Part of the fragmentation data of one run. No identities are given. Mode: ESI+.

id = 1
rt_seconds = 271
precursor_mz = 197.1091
mz, height
70.0300, 43
72.0473, 9
98.0295, 60
100.0455, 9
106.9773, 5
108.0243, 4
123.0642, 7
124.0843, 40
130.9747, 5
137.0444, 6
141.1153, 16
149.0831, 10
152.0824, 8
153.0421, 23
154.0499, 100
155.0553, 10
169.1124, 28
180.0804, 7
197.1082, 50
//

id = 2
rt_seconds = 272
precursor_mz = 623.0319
mz, height
287.9349, 5
289.9306, 7
331.9451, 11
351.9514, 9
353.9465, 5
373.9582, 5
393.9632, 22
395.9586, 4
413.9693, 17
415.9643, 15
455.9825, 21
457.9776, 7
475.9896, 23
477.9842, 39
478.9807, 5
540.0036, 100
541.0070, 9
558.0161, 37
623.0319, 93
//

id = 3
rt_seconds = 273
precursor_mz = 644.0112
mz, height
129.0762, 8
148.9894, 4
229.0877, 5
437.1887, 100
438.1871, 25
644.0104, 29
//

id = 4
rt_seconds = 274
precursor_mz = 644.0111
mz, height
70.0314, 5
120.0530, 6
167.0068, 7
267.1378, 6
295.0878, 5
303.1105, 5
437.1878, 100
438.1887, 21
439.1946, 5
644.0114, 43
//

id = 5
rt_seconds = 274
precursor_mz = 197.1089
mz, height
70.0301, 30
72.0454, 16
77.0058, 5
82.0324, 6
95.0183, 7
98.0288, 41
100.0450, 9
108.0225, 5
109.0588, 4
111.9969, 7
112.0815, 5
121.0009, 16
124.0844, 38
125.0441, 8
126.0562, 5
137.0406, 4
141.1127, 25
148.9860, 6
149.0831, 4
152.0844, 5
153.0453, 7
154.0497, 100
169.1114, 36
195.0914, 6
197.1092, 31
//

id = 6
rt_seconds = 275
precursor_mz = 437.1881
mz, height
130.9751, 2
148.9864, 1
166.9969, 1
205.0161, 1
303.1078, 5
397.1738, 22
398.1768, 3
415.1806, 6
416.1830, 1
437.1873, 100
//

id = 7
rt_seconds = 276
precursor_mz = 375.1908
mz, height
126.9963, 3
130.9750, 8
148.9876, 9
167.0007, 4
179.0323, 7
211.0593, 17
212.0653, 4
287.0964, 3
302.1207, 9
319.1261, 9
343.1633, 56
344.1678, 14
358.1872, 100
359.1908, 27
360.1854, 4
375.1902, 91
//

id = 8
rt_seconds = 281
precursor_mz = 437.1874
mz, height
70.0291, 4
129.0748, 3
130.9726, 3
140.0435, 3
148.9896, 4
211.1289, 3
303.1091, 13
304.1141, 3
437.1886, 100
//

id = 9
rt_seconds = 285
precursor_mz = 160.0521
mz, height
74.9753, 6
82.9484, 11
83.9812, 8
92.9887, 14
112.9631, 8
115.0249, 20
117.0308, 19
130.0383, 100
131.0420, 14
132.0524, 19
142.0383, 6
143.0501, 23
148.9862, 5
160.0511, 31
//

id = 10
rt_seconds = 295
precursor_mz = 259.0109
mz, height
74.8969, 9
92.9871, 5
98.9459, 10
112.9628, 24
130.9756, 100
136.9897, 6
148.9875, 85
166.9548, 12
167.0007, 33
183.0349, 6
184.9691, 8
185.0149, 6
223.0316, 10
//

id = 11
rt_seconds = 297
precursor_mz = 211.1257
mz, height
70.0306, 59
86.0636, 28
98.0291, 97
98.9440, 5
110.0310, 11
112.9612, 6
113.0425, 5
114.0635, 53
115.0651, 6
130.9753, 15
137.0466, 6
138.1020, 72
153.0434, 14
154.0503, 92
155.0555, 9
155.1302, 13
166.0997, 10
183.1289, 40
194.0964, 9
211.1258, 100
//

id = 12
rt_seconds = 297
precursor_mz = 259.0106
mz, height
98.0280, 6
98.9447, 9
112.9647, 8
118.9740, 5
130.9753, 100
148.9882, 84
155.0368, 6
166.9570, 11
166.9995, 39
184.9698, 6
217.0617, 5
223.0312, 7
//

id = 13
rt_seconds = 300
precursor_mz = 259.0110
mz, height
98.9427, 15
107.0174, 7
112.9631, 16
116.9565, 9
130.9753, 100
136.0500, 5
148.9880, 84
166.9559, 10
167.0006, 36
184.9682, 14
185.0170, 6
186.9650, 6
//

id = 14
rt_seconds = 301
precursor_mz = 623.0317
mz, height
269.9232, 4
287.9345, 4
289.9306, 8
290.9144, 4
311.9344, 5
329.9469, 4
331.9437, 15
333.9398, 5
351.9505, 9
352.9365, 4
353.9476, 4
373.9564, 4
393.9640, 23
395.9604, 4
413.9704, 14
415.9652, 14
455.9823, 20
457.9787, 5
475.9886, 25
477.9847, 39
478.9799, 4
540.0038, 100
541.0067, 9
558.0150, 34
623.0312, 83
//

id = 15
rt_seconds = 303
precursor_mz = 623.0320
mz, height
269.9229, 4
287.9352, 4
289.9298, 7
290.9149, 4
291.9268, 5
329.9497, 5
331.9442, 13
333.9409, 4
349.9559, 4
351.9489, 9
353.9463, 5
391.9651, 4
393.9634, 22
395.9606, 5
413.9706, 14
415.9655, 14
455.9824, 22
457.9788, 8
475.9901, 22
477.9848, 41
478.9833, 4
540.0033, 100
541.0064, 10
558.0150, 29
623.0315, 81
//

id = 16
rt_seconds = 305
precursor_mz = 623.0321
mz, height
269.9221, 4
287.9344, 4
289.9304, 7
290.9149, 5
311.9397, 4
329.9474, 5
331.9437, 13
333.9398, 5
351.9509, 8
352.9364, 4
353.9448, 5
373.9564, 5
393.9632, 23
395.9590, 4
413.9702, 14
415.9665, 12
455.9830, 22
457.9796, 6
475.9895, 24
477.9858, 39
478.9841, 4
540.0043, 100
541.0074, 9
558.0163, 30
623.0317, 86
//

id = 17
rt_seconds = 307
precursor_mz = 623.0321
mz, height
125.9643, 4
269.9245, 5
289.9315, 6
290.9149, 4
309.9399, 4
329.9464, 5
331.9431, 12
333.9385, 4
351.9503, 9
373.9558, 5
393.9626, 24
395.9618, 4
413.9695, 11
415.9649, 14
455.9826, 18
457.9784, 7
475.9899, 20
477.9848, 39
478.9823, 4
540.0043, 100
541.0084, 9
558.0145, 33
623.0305, 94
//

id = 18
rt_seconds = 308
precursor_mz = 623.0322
mz, height
125.9644, 5
269.9245, 4
289.9310, 6
331.9438, 9
351.9517, 7
353.9453, 5
393.9634, 22
395.9601, 4
413.9713, 15
415.9674, 13
455.9821, 20
457.9780, 5
475.9895, 20
477.9854, 39
540.0038, 100
541.0078, 9
558.0160, 31
623.0322, 88
//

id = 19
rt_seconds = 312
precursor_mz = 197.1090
mz, height
70.0298, 42
72.0459, 19
98.0298, 55
100.0454, 13
124.0853, 45
127.0581, 7
141.1128, 9
153.0430, 18
154.0505, 100
169.0776, 5
169.1109, 18
197.1068, 36
//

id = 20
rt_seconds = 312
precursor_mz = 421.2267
mz, height
130.9749, 68
146.9570, 66
148.9872, 24
167.0017, 13
203.0257, 17
212.1275, 7
221.0358, 52
285.0966, 10
300.9782, 6
321.1333, 79
322.1400, 8
323.1367, 9
352.9363, 5
419.1735, 44
421.2259, 100
//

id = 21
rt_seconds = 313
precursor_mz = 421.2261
mz, height
98.9456, 8
130.9746, 59
146.9568, 43
148.9876, 45
167.0023, 17
203.0239, 14
221.0373, 27
245.9316, 10
246.9677, 11
285.0921, 7
321.1328, 58
322.1364, 18
333.9416, 7
393.9620, 7
401.2343, 10
419.1785, 100
419.2497, 7
421.2271, 57
//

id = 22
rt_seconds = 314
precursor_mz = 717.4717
mz, height
86.0640, 3
95.0554, 3
194.9827, 100
195.9862, 3
201.1054, 4
247.0579, 4
523.4697, 17
524.4757, 9
545.4500, 6
717.4703, 13
//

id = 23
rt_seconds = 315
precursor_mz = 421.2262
mz, height
112.9638, 12
125.9652, 9
130.9747, 100
146.9572, 20
148.9862, 33
167.0005, 24
187.0076, 10
190.9407, 8
205.0193, 15
211.1250, 21
221.0378, 19
321.1335, 21
324.1161, 9
331.9411, 10
393.9688, 9
421.2272, 12
//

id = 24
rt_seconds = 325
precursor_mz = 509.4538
mz, height
341.2940, 6
507.3262, 100
509.4501, 11
//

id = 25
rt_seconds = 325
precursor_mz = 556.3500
mz, height
148.9861, 6
553.2928, 6
553.3500, 6
556.3488, 100
//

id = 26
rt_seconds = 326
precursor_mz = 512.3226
mz, height
109.0725, 4
133.0586, 5
341.2870, 6
509.3249, 11
509.4533, 17
510.4525, 9
512.3221, 100
//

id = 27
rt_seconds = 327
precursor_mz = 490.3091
mz, height
177.0902, 4
183.0874, 4
490.3069, 100
//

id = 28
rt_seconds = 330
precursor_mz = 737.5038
mz, height
115.0070, 2
198.9572, 5
311.2897, 1
497.2219, 1
644.0105, 14
645.0110, 2
737.5050, 100
//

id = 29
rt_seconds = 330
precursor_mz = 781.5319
mz, height
311.2834, 8
510.3451, 2
523.4667, 6
524.4691, 3
532.3231, 4
634.2711, 3
686.2075, 2
725.4393, 2
781.5306, 100
//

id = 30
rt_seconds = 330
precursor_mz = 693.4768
mz, height
299.2459, 6
311.2840, 4
523.4684, 61
524.4730, 18
525.4752, 3
634.2636, 2
693.4778, 100
//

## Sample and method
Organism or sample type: Staphylococcus sp.
Acquired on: impact HD
This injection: medium: TSB; setting: human skin isolate; extract: SPE HLB, 100% MeOH elution; material: culture extract of skin isolate
Project: Human Skin Microbiome Isolates
Accession: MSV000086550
